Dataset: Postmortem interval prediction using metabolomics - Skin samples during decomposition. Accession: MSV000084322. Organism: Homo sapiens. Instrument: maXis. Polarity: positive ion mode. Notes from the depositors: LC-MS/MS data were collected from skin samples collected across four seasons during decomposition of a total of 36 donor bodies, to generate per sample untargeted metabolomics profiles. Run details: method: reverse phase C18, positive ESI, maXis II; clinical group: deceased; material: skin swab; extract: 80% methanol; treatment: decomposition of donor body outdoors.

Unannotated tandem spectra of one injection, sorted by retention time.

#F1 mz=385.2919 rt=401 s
251.1954 999 | 113.1168 679 | 183.0343 670 | 89.0642 630 | 209.0517 630 | 169.1416 620 | 98.0587 570 | 133.0853 549 | 251.0788 540 | 255.1377 540 | 262.1328 540 | 217.1713 530 | 313.1669 510 | 230.1464 500 | 257.0981 500 | 140.0748 430 | 239.0872 430 | 193.1530 420

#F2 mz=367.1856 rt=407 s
365.1341 999 | 180.9885 289 | 311.1163 144 | 237.0490 134 | 255.0702 68 | 325.1859 46 | 97.0846 39 | 326.9963 30 | 199.0004 30 | 257.0262 28 | 173.1329 27 | 201.1251 27 | 215.9615 26 | 227.1348 26 | 255.0446 26 | 162.9843 25

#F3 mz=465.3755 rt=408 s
283.1747 999 | 465.3695 685 | 133.0842 460 | 177.1085 350 | 239.1514 216 | 89.0606 183 | 183.2018 178 | 271.2634 178 | 315.2848 132 | 221.1346 127 | 99.1148 120 | 463.3080 89 | 167.1024 82 | 316.2546 78 | 117.0784 75 | 221.0745 75 | 284.1600 75 | 445.2966 74

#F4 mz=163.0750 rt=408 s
163.0730 999 | 105.0339 638 | 106.0348 99 | 105.0047 75

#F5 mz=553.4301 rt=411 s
553.4244 999 | 133.0876 981 | 177.1097 886 | 371.2316 427 | 271.2559 256 | 221.1363 171 | 315.2863 169 | 315.2708 163 | 89.0629 161 | 183.2072 152 | 551.3149 145 | 239.1449 139 | 265.1600 135 | 177.0762 121 | 327.1991 121 | 283.1738 116 | 465.3701 104 | 178.1164 94

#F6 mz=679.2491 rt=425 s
365.1328 999 | 337.1016 571 | 366.1343 208 | 338.1050 88 | 677.4657 68 | 367.1441 37 | 366.0767 25 | 677.2880 20

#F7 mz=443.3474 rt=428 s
443.3473 999 | 233.0815 310 | 389.1587 135 | 407.3242 135 | 275.1668 118 | 179.0707 109 | 259.0332 109 | 441.3086 103 | 397.3010 98 | 143.0852 96 | 223.0618 89 | 161.0911 86 | 216.1798 82 | 249.2152 76 | 408.3157 75 | 105.0367 73 | 188.1537 73 | 281.1120 73

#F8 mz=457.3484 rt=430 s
457.3490 999 | 440.3326 108 | 325.2849 86 | 253.0709 84 | 455.3510 70 | 205.1980 63 | 421.3370 63 | 439.3566 59 | 283.1561 57 | 125.0399 50 | 156.0746 50 | 213.1700 50 | 239.1691 50 | 114.9489 49 | 396.3281 49 | 161.0969 48 | 237.1637 48 | 274.1309 47

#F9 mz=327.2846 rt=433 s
325.1959 999 | 273.2710 57 | 325.2713 53 | 197.1535 51 | 311.2474 46 | 151.1051 46 | 291.2853 46 | 309.2706 45 | 155.1449 43 | 291.2475 42 | 241.2177 40 | 325.0923 35 | 289.2567 33 | 292.2774 31 | 139.1465 28 | 309.2428 27 | 107.1200 27 | 236.1928 26

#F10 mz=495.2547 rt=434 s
495.2534 999 | 439.1807 171 | 493.3184 150 | 383.1260 87 | 440.1896 79 | 493.2444 52 | 413.3168 48 | 327.0490 46 | 195.1295 43 | 493.2773 40 | 283.1643 38 | 449.3204 38 | 209.1247 37 | 433.3397 35 | 337.0720 34 | 317.2169 31 | 135.0939 31 | 293.1362 31

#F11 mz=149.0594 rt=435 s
149.0628 999 | 105.0263 140

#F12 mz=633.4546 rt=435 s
633.4512 999 | 631.4239 110 | 337.1059 30 | 307.2514 28 | 365.1405 24 | 631.2538 24 | 307.2812 23 | 261.1095 21 | 349.2121 20 | 324.2895 19 | 378.2587 18 | 318.1717 18 | 335.2285 18 | 421.1982 18 | 615.3721 17 | 631.3071 16 | 291.0497 16 | 233.1352 16

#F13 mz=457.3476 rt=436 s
455.3545 999 | 414.3824 405 | 439.3463 287 | 396.3701 275 | 107.0892 236 | 437.3160 225 | 191.1649 222 | 395.3231 222 | 99.0442 213 | 219.1960 210 | 327.2768 198 | 396.3329 198 | 195.0343 195 | 307.2585 195 | 203.1766 192 | 206.1239 192 | 439.3089 192 | 242.1982 174

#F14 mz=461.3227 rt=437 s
397.3663 999 | 163.1089 977 | 183.1163 977 | 423.3533 755 | 219.9949 721 | 286.1774 721 | 458.3119 710 | 441.3276 688 | 183.0591 677 | 345.3159 666 | 392.2820 666 | 445.3274 666 | 413.3335 655 | 174.1330 621 | 440.3374 621 | 441.2520 610 | 207.1924 588 | 425.2518 588

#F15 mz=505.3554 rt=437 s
503.3312 999 | 502.3878 965 | 502.3264 787 | 295.1333 465 | 327.1559 417 | 189.1740 411 | 110.0677 404 | 225.9970 363 | 230.9983 356 | 249.1431 349 | 331.1374 349 | 169.1039 322 | 487.2693 322 | 297.2315 315 | 423.3298 301 | 101.0585 281 | 345.1608 274 | 429.2844 274

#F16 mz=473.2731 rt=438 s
231.0155 999 | 471.3289 572 | 113.0235 529 | 371.2184 482 | 185.0069 439 | 343.1486 383 | 471.3015 383 | 259.0754 380 | 287.0772 372 | 455.3363 349 | 288.0713 308 | 399.1754 290 | 261.1022 270 | 399.2567 261 | 315.1422 244 | 138.9941 238 | 281.2473 238 | 413.3901 238

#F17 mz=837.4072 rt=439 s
495.2590 999 | 365.1389 538 | 496.2569 456 | 497.2679 350 | 365.0910 195 | 498.2924 130 | 496.1830 120 | 216.0444 118 | 498.2525 115 | 236.9642 113 | 366.0681 113 | 509.3667 111 | 227.1583 110 | 378.2268 108 | 415.2091 108 | 393.1983 106 | 439.1918 106 | 617.3422 106

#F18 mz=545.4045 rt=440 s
337.0949 999 | 545.4099 959 | 338.1100 431 | 337.0622 348 | 168.0724 267 | 303.1683 267 | 320.2440 241 | 221.1053 227 | 527.3539 220 | 203.1454 214 | 264.0520 214 | 293.1920 200 | 233.0798 197 | 472.2941 194 | 175.0999 190 | 369.1525 187 | 169.0795 184 | 501.3597 184

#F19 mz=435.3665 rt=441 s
89.0622 999 | 239.1451 999 | 133.0847 849 | 285.2815 750 | 125.0969 640 | 300.2638 629 | 293.2196 619 | 250.1461 589 | 291.1929 570 | 298.1415 519 | 397.3414 510 | 433.3317 510 | 315.2149 500 | 178.1228 489 | 189.1527 489 | 399.3553 489 | 285.2242 480 | 379.2967 480

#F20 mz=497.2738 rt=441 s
495.2567 999 | 497.2696 334 | 261.1053 200 | 365.1908 176 | 277.2224 120 | 101.0566 106 | 277.1769 87 | 291.1232 87 | 439.3270 81 | 442.2092 74 | 157.0817 73 | 186.9894 72 | 295.1671 69 | 481.2826 69 | 155.1027 68 | 161.1094 66 | 179.1064 64 | 209.1392 63

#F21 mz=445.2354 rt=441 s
445.2326 999 | 443.3362 675 | 179.0725 307 | 315.0899 220 | 389.1691 210 | 419.3613 154 | 343.1713 151 | 161.1023 138 | 211.1840 131 | 427.3485 108 | 261.1018 107 | 287.1094 98 | 231.1424 88 | 259.0409 88 | 233.0760 87 | 162.1021 86 | 235.1623 86 | 191.1095 84

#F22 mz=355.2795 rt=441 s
355.2767 999 | 332.3203 162 | 115.0920 154 | 313.2695 154 | 331.3053 150 | 300.2576 127 | 158.0783 119 | 249.2677 117 | 293.2812 117 | 261.2500 111 | 155.0898 103 | 121.1039 101 | 209.1855 90 | 157.0955 88 | 214.1499 86 | 222.0526 86 | 81.0621 84 | 235.2120 68

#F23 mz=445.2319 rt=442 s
445.2283 999 | 443.3322 664 | 315.0920 165 | 233.0671 94 | 442.3373 75 | 429.2858 71 | 175.0782 64 | 259.0237 64 | 173.0589 62 | 411.3706 62 | 205.1797 61 | 233.0178 61 | 179.1080 58 | 160.1228 57 | 303.2358 57 | 318.1949 57 | 331.2677 55 | 122.0915 54

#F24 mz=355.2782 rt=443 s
355.2763 999 | 332.3078 159 | 107.0855 103 | 141.0861 101 | 163.1500 80 | 353.2693 78 | 187.0364 76 | 340.2253 76 | 331.2867 75 | 353.4084 75 | 331.3132 73 | 333.2879 70 | 341.2702 70 | 349.3132 69 | 331.2191 67 | 332.2730 62 | 118.0836 53 | 225.0654 53

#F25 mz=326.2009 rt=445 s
326.1997 999 | 114.1107 180 | 159.9064 141 | 310.3090 127 | 175.1507 121 | 269.1437 101 | 251.1167 83 | 170.8999 79 | 207.2132 75 | 240.1408 75 | 307.2634 72 | 229.1843 48 | 324.2028 40

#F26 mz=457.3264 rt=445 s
135.0842 999 | 197.0156 877 | 217.0222 744 | 423.2280 744 | 439.2668 744 | 133.0908 734 | 260.1438 652 | 431.3221 652 | 201.1489 612 | 257.0871 612 | 455.3563 612 | 169.0064 551 | 269.1373 551 | 382.3161 530 | 149.0527 520 | 187.1455 520 | 325.2168 500 | 343.2611 500

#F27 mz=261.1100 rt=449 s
261.1066 999 | 119.0875 48 | 207.1390 45 | 245.8014 16

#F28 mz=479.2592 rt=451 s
479.2574 999 | 423.1954 154 | 367.1430 148 | 157.1339 67 | 424.2137 63 | 477.3558 59 | 179.1129 58 | 127.0767 56 | 121.0979 51 | 195.0470 51 | 169.1040 50 | 219.0051 50 | 397.3469 50 | 323.1354 49 | 265.0547 48 | 167.1034 44 | 303.1594 44 | 275.0324 43

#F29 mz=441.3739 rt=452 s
423.3587 999 | 201.1611 474 | 233.0757 471 | 424.3641 434 | 423.3250 423 | 439.3471 397 | 187.1462 386 | 405.3594 366 | 205.1611 346 | 425.3363 343 | 175.1415 332 | 217.1727 329 | 95.0863 323 | 191.1755 315 | 217.1433 298 | 327.2610 295 | 192.1817 287 | 163.1396 264

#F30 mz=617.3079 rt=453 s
617.3047 999 | 315.0940 106 | 275.0296 44 | 269.1310 44 | 389.1722 40 | 561.2435 37 | 179.0673 35 | 259.0362 33 | 543.2407 31 | 331.0928 21 | 287.0996 20 | 505.1788 17 | 487.1603 15 | 180.0681 15 | 316.1031 14 | 333.1143 14 | 167.0720 14 | 615.4203 13

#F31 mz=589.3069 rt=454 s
589.3082 999 | 587.4132 447 | 175.1320 191 | 411.3641 171 | 379.2126 147 | 117.0923 142 | 397.2241 102 | 587.2711 81 | 291.2150 77 | 227.0902 76 | 245.1007 71 | 233.1702 70 | 309.1601 67 | 380.2112 65 | 233.0942 61 | 465.3197 58 | 343.2700 57 | 323.1451 56

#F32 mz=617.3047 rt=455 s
617.3026 999 | 315.0933 170 | 269.1327 132 | 389.1602 86 | 259.0323 86 | 561.2348 52 | 179.0640 45 | 275.0198 41 | 543.2453 38 | 543.1970 38 | 331.0870 37 | 561.2056 36 | 333.0981 29 | 195.0592 27 | 487.1827 24 | 259.0086 23 | 515.2327 20 | 390.1678 20

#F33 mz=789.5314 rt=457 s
789.5300 999 | 337.1006 208 | 786.5258 170 | 333.1476 158 | 300.2914 152 | 551.3193 152 | 365.1401 143 | 338.0937 135 | 453.1927 125 | 245.1516 119 | 390.3185 119 | 414.3214 117 | 282.1225 115 | 289.2160 109 | 417.2294 109 | 224.2091 107 | 427.3346 105 | 237.1430 101

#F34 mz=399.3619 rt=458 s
381.3695 999 | 397.3130 960 | 397.2798 763 | 187.1376 590 | 248.2523 559 | 195.0954 535 | 135.1023 527 | 133.1041 511 | 161.1260 504 | 213.1956 480 | 163.0336 472 | 109.0931 464 | 115.0797 464 | 285.2084 456 | 311.2901 441 | 99.0826 433 | 162.1140 425 | 227.1881 425

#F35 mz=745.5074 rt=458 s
745.5064 999 | 337.1146 101 | 445.2366 89 | 207.1029 85 | 233.1757 85 | 743.4047 82 | 429.2609 78 | 233.0096 75 | 742.5143 70 | 316.1288 66 | 309.1653 65 | 366.1478 65 | 269.1637 62 | 577.4036 62 | 95.0865 61 | 233.0796 61 | 265.1836 61 | 289.1841 61

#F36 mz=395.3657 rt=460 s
395.3678 999 | 151.0546 244 | 85.1031 184 | 147.1113 184 | 108.0893 165 | 143.0764 162 | 255.2136 157 | 145.0964 152 | 353.2686 149 | 187.1544 146 | 81.0609 141 | 393.3062 141 | 173.1266 135 | 299.2660 135 | 377.3068 135 | 245.2261 133 | 254.1823 133 | 283.2340 133

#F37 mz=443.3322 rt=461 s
441.3134 999 | 389.1662 707 | 441.3668 461 | 95.0843 448 | 397.3466 441 | 111.0421 415 | 207.1848 415 | 125.1133 409 | 315.1150 409 | 252.1405 402 | 405.3789 402 | 155.0776 396 | 203.1796 396 | 231.0380 389 | 151.1024 376 | 424.1454 376 | 167.1418 363 | 150.1192 344

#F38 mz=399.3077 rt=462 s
143.0702 999 | 239.2391 842 | 97.0667 838 | 125.0584 744 | 95.0811 455 | 397.3882 400 | 239.1900 298 | 255.2552 298 | 379.2974 285 | 143.1016 276 | 115.0748 255 | 381.2719 255 | 191.1643 242 | 397.2421 213 | 189.1218 208 | 382.2747 208 | 397.3389 208 | 113.0629 196

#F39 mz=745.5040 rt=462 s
745.5021 999 | 445.2307 164 | 742.5103 91 | 665.5096 87 | 261.2101 81 | 319.1642 74 | 220.1031 69 | 170.0670 65 | 185.1144 64 | 265.1385 63 | 366.1407 63 | 249.1563 62 | 315.2314 62 | 481.3562 58 | 261.1322 57 | 177.0847 53 | 365.1511 53 | 612.2836 53

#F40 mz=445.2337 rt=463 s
445.2303 999 | 443.3411 726 | 427.3559 436 | 180.0819 242 | 425.3503 236 | 389.1539 181 | 428.3712 164 | 409.3407 144 | 153.1346 133 | 221.2295 129 | 270.2015 127 | 405.2513 127 | 428.3291 127 | 135.1137 124 | 161.0866 122 | 259.0298 122 | 443.1669 122 | 341.2461 118

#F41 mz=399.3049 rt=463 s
399.3051 999 | 125.0550 860 | 143.0644 654 | 97.0623 484 | 397.3026 430 | 381.3004 332 | 95.0894 271 | 239.2276 254 | 165.1258 224 | 163.0823 220 | 125.0312 217 | 145.0663 203 | 383.3374 183 | 129.0574 180 | 135.1138 176 | 295.2365 176 | 341.2696 176 | 165.1580 166

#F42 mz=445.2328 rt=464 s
445.2355 999 | 427.3501 452 | 443.3353 404 | 389.1667 235 | 173.0903 231 | 315.0952 217 | 132.1085 185 | 443.3866 125 | 409.3447 123 | 191.1035 117 | 428.3650 117 | 189.1216 101 | 175.1454 100 | 161.1297 97 | 141.0595 94 | 177.0363 94 | 179.0594 93 | 258.9931 86

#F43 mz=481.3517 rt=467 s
189.1037 999 | 466.3079 546 | 303.1891 531 | 190.1147 523 | 268.2694 500 | 479.2431 500 | 95.0774 460 | 213.1917 460 | 479.3417 460 | 463.3772 445 | 239.2341 437 | 125.0606 406 | 125.0952 382 | 175.1120 382 | 255.2071 382 | 240.1298 375 | 201.1380 367 | 181.1227 359

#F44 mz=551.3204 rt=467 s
551.3215 999 | 549.3150 165 | 549.3984 163 | 239.8910 127 | 161.1202 120 | 211.1478 120 | 310.2930 118 | 309.2705 114 | 167.0726 112 | 339.0870 110 | 549.2611 105 | 195.2108 103 | 310.2302 99 | 149.0560 97 | 548.8038 97 | 176.1388 90 | 415.3479 90 | 277.1512 79

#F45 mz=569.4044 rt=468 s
569.3992 999 | 283.2597 104 | 292.1544 91 | 139.0728 89 | 221.1770 89 | 287.1429 89 | 530.4292 89 | 163.1339 80 | 284.2846 80 | 179.1146 72 | 267.2612 72 | 381.3163 72 | 550.4556 72 | 233.0872 69 | 567.1697 68 | 162.0991 63 | 210.1553 62 | 285.2470 61

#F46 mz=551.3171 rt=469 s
551.3218 999 | 549.3119 96 | 549.2665 92 | 338.1007 60 | 549.3760 55 | 449.2544 40 | 337.1069 37 | 121.0862 33 | 477.1837 33 | 436.3179 31 | 475.4461 30 | 239.1400 30 | 245.1917 29 | 439.1690 25 | 337.2690 25 | 407.3246 25 | 209.1090 24 | 120.9615 24

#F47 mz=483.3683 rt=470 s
481.3514 999 | 481.2650 232 | 207.1016 171 | 483.3701 141 | 182.0825 129 | 225.0920 107 | 343.3096 106 | 226.0680 99 | 189.0867 97 | 183.0830 96 | 413.2776 92 | 138.1101 86 | 201.1104 82 | 263.2267 82 | 143.0870 76 | 147.1237 76 | 464.3411 76 | 465.2796 76

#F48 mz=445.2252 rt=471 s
443.3291 999 | 427.3622 517 | 179.0665 449 | 315.1033 430 | 229.1577 332 | 396.3427 321 | 303.2369 317 | 254.1797 275 | 425.3344 256 | 411.3040 249 | 105.0710 245 | 197.1300 245 | 431.2109 241 | 179.0907 234 | 213.1662 234 | 268.0694 234 | 372.1357 234 | 123.1039 230

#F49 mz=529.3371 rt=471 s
251.0566 999 | 269.0638 719 | 325.1260 679 | 381.1926 644 | 326.1262 369 | 455.2654 184 | 353.1961 180 | 270.0711 140 | 252.0640 126 | 151.0737 120 | 223.0634 109 | 251.1221 103 | 382.1897 98 | 427.2675 94 | 485.3589 94 | 177.0562 87 | 227.0635 83 | 207.1270 81

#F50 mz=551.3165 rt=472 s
551.3157 999 | 495.2452 134 | 449.2492 90 | 549.3793 51 | 549.2977 51 | 338.1002 50 | 378.1732 46 | 393.1848 45 | 229.7980 45 | 451.2465 45 | 127.1537 43 | 477.2230 41 | 449.1891 39 | 377.1547 38 | 409.3542 38 | 298.2365 37 | 450.2367 37 | 477.2907 35

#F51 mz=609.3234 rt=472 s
609.3165 999 | 199.0054 184 | 594.4217 139 | 585.3749 136 | 289.1276 135 | 153.1234 131 | 107.0875 129 | 554.2743 125 | 365.1306 123 | 338.0959 115 | 298.2502 113 | 227.1225 107 | 105.0280 105 | 175.1383 105 | 273.2520 103 | 331.2282 103 | 85.1048 99 | 424.2032 99

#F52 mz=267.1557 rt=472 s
267.1535 999 | 155.0462 247 | 129.1044 138 | 209.1161 136 | 238.1839 114 | 265.2296 100

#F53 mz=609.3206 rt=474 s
609.3256 999 | 553.2479 111 | 497.1980 72 | 607.4307 63 | 265.2463 62 | 479.2663 51 | 141.1246 48 | 291.1436 46 | 293.2083 44 | 167.0997 41 | 423.2109 39 | 171.0602 38 | 273.1765 38 | 293.1831 36 | 408.2085 36 | 178.1550 35 | 289.9519 35 | 479.1762 35

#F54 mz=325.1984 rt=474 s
325.1994 999 | 196.1291 42 | 133.0882 36 | 235.2394 36 | 135.1177 34 | 179.1320 34 | 269.1321 33 | 239.1530 31 | 95.0798 30 | 283.2012 25 | 129.0570 24 | 323.2300 21 | 97.1058 21 | 264.2189 20 | 213.0410 19 | 285.2878 18

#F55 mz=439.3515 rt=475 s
439.3504 999 | 235.1640 887 | 437.3169 714 | 421.3419 455 | 117.0972 392 | 159.0311 392 | 231.1658 370 | 109.0984 352 | 203.1441 352 | 239.1521 339 | 243.1464 330 | 121.1038 321 | 245.2303 308 | 147.1167 303 | 187.1502 299 | 215.1434 294 | 191.1854 290 | 153.1282 285

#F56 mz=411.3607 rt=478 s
411.3617 999 | 275.2682 655 | 273.2499 649 | 395.3484 649 | 145.1009 585 | 163.1527 560 | 225.2040 528 | 193.1547 496 | 331.2999 490 | 394.3513 465 | 125.0463 452 | 129.0658 445 | 211.1405 445 | 161.1379 439 | 379.3249 439 | 393.3423 439 | 253.1930 426 | 239.1842 420

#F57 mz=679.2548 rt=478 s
365.1401 999 | 337.1061 474 | 677.3375 324 | 677.4019 256 | 677.4599 242 | 677.5341 179 | 289.2558 160 | 338.0836 133 | 125.1274 128 | 231.1273 128 | 309.2764 123 | 366.1355 121 | 480.3674 121 | 229.1414 119 | 259.1835 116 | 401.1078 116 | 264.2408 114 | 455.2450 114

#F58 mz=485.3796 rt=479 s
485.3803 999 | 243.9765 85 | 240.2379 75 | 434.3881 65 | 445.2776 64 | 465.3845 58 | 209.1217 50 | 423.4013 48 | 344.7180 47 | 483.3580 47 | 165.1223 45 | 447.4188 45 | 341.3062 44 | 427.3030 43 | 97.0621 40 | 467.3468 40 | 379.9169 39 | 268.2638 38

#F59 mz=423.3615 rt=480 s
423.3615 999 | 189.1631 559 | 181.9942 292 | 269.2361 289 | 421.3132 253 | 405.3516 225 | 175.1525 213 | 237.0520 199 | 368.1774 199 | 269.2026 194 | 161.1377 191 | 207.1711 191 | 178.1732 188 | 257.2167 177 | 177.1604 171 | 349.1642 171 | 164.0786 168 | 311.1137 166

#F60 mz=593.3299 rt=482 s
593.3320 999 | 591.3877 116 | 537.2775 87 | 189.1083 85 | 295.2239 85 | 199.1291 84 | 281.1281 79 | 590.5427 78 | 175.0361 76 | 257.0257 76 | 314.2413 76 | 111.1124 70 | 481.2134 70 | 105.0376 69 | 279.1519 68 | 538.2141 68 | 175.1344 64 | 279.2357 64

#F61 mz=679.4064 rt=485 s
679.4067 999 | 365.1373 324 | 311.2927 137 | 285.1078 106 | 623.3575 100 | 101.0950 92 | 233.1773 89 | 677.3736 84 | 312.2913 78 | 260.2371 75 | 171.1336 70 | 415.2139 69 | 313.2964 68 | 337.1223 67 | 338.0976 67 | 160.1311 66 | 397.1564 65 | 175.1315 64

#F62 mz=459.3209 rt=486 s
459.3169 999 | 457.3175 74 | 457.3647 57 | 441.3691 56 | 95.0888 49 | 369.2121 49 | 439.3465 44 | 427.3450 42 | 457.4627 41 | 93.0662 40 | 219.1810 40 | 421.2623 39 | 159.1239 38 | 235.2391 37 | 303.2307 37 | 423.3578 34 | 203.1658 32 | 203.1358 31

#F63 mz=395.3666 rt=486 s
133.0908 999 | 159.1195 732 | 241.1987 516 | 161.1327 482 | 199.1385 477 | 145.1031 454 | 95.0885 437 | 179.1781 409 | 393.3403 397 | 334.2979 374 | 203.1521 357 | 367.1454 340 | 117.0444 335 | 162.1307 323 | 163.1334 312 | 219.2104 312 | 275.2788 312 | 200.1548 306

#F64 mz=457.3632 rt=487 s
457.3598 999 | 439.3584 554 | 440.3568 371 | 301.2052 331 | 221.1557 313 | 245.2202 192 | 455.2997 192 | 95.0532 174 | 455.3755 161 | 125.1314 159 | 191.1080 154 | 439.2657 150 | 257.1939 145 | 302.2270 132 | 175.1562 127 | 243.2138 127 | 455.3418 123 | 367.2928 118

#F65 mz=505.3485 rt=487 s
505.3464 999 | 465.3895 185 | 503.3429 174 | 463.3274 150 | 481.3566 139 | 464.3630 103 | 209.1184 98 | 503.2391 98 | 198.1554 93 | 490.4180 87 | 113.0948 84 | 464.2014 80 | 475.1259 73 | 467.3664 69 | 365.1235 68 | 251.2402 65 | 482.3556 65 | 199.1337 60

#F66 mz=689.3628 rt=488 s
233.1773 999 | 291.2131 787 | 117.0870 781 | 175.1313 674 | 479.2581 628 | 505.2668 589 | 563.3799 589 | 234.1716 569 | 545.3198 569 | 157.1262 562 | 396.2139 562 | 687.4179 555 | 448.2795 536 | 679.4730 529 | 431.1583 522 | 506.3347 522 | 497.2468 509 | 331.2049 503

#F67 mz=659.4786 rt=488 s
380.1378 999 | 249.0703 912 | 383.1318 912 | 657.4683 863 | 657.4296 826 | 355.2906 801 | 305.0356 764 | 236.2028 740 | 293.0735 728 | 272.1899 715 | 194.0901 678 | 401.1917 654 | 398.1092 641 | 545.3999 629 | 563.3687 629 | 323.0605 616 | 324.1845 604 | 87.0232 567

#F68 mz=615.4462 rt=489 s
615.4526 999 | 425.3330 184 | 613.4617 172 | 169.1019 126 | 483.2089 123 | 269.2052 121 | 121.0926 116 | 275.1584 112 | 613.5096 105 | 315.2051 96 | 271.1685 94 | 355.2513 92 | 192.0695 81 | 277.2411 81 | 315.1736 81 | 203.1805 78 | 407.3102 76 | 439.2865 76

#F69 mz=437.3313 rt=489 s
232.2141 999 | 421.3392 955 | 253.1652 867 | 347.2636 852 | 123.1208 808 | 205.1521 808 | 316.3145 778 | 403.3134 749 | 435.2902 749 | 219.1750 735 | 420.3913 676 | 100.0670 646 | 335.2229 632 | 184.1835 588 | 373.3169 529 | 95.0881 514 | 249.1621 500 | 419.3381 485

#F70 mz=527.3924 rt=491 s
97.1047 999 | 341.3033 958 | 509.3692 917 | 525.3840 649 | 383.3671 597 | 177.0927 577 | 246.1439 577 | 99.0788 556 | 490.3950 546 | 225.1048 535 | 111.1153 515 | 209.0798 484 | 283.2650 453 | 397.2719 443 | 239.1317 433 | 175.1128 422 | 269.2678 412 | 227.1196 402

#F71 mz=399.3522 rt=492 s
399.3564 999 | 227.1817 626 | 381.3562 551 | 291.2297 465 | 135.1196 396 | 119.0661 390 | 123.0858 362 | 299.1555 344 | 397.2655 333 | 397.3584 316 | 109.0973 304 | 339.2803 304 | 271.2391 299 | 341.2314 299 | 173.1347 293 | 161.1271 270 | 299.2638 264 | 327.3067 264

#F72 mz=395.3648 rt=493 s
395.3593 999 | 393.3303 271 | 95.0510 207 | 157.1037 200 | 227.1688 181 | 337.1072 178 | 134.1002 165 | 139.1118 158 | 281.1990 155 | 377.2997 152 | 199.8158 142 | 268.1026 136 | 341.1800 136 | 133.1027 126 | 351.2333 123 | 127.0326 120 | 362.3510 113 | 81.0676 107

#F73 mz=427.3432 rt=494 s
143.0676 999 | 425.3441 589 | 125.0572 522 | 409.3243 417 | 267.2563 380 | 97.0614 266 | 95.0856 255 | 410.3447 243 | 97.1002 239 | 407.3630 204 | 126.0645 176 | 161.0730 156 | 245.2372 146 | 175.1121 142 | 425.4135 139 | 227.1002 128 | 414.9131 128 | 113.0631 121

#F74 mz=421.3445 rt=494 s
180.9876 999 | 402.3515 434 | 187.1613 377 | 241.2036 272 | 121.0991 212 | 242.1991 198 | 216.1878 192 | 161.0819 188 | 289.2220 188 | 204.1445 182 | 240.1426 178 | 183.1084 172 | 348.2776 165 | 235.2068 161 | 401.3382 161 | 239.1768 158 | 265.2037 155 | 176.1533 151
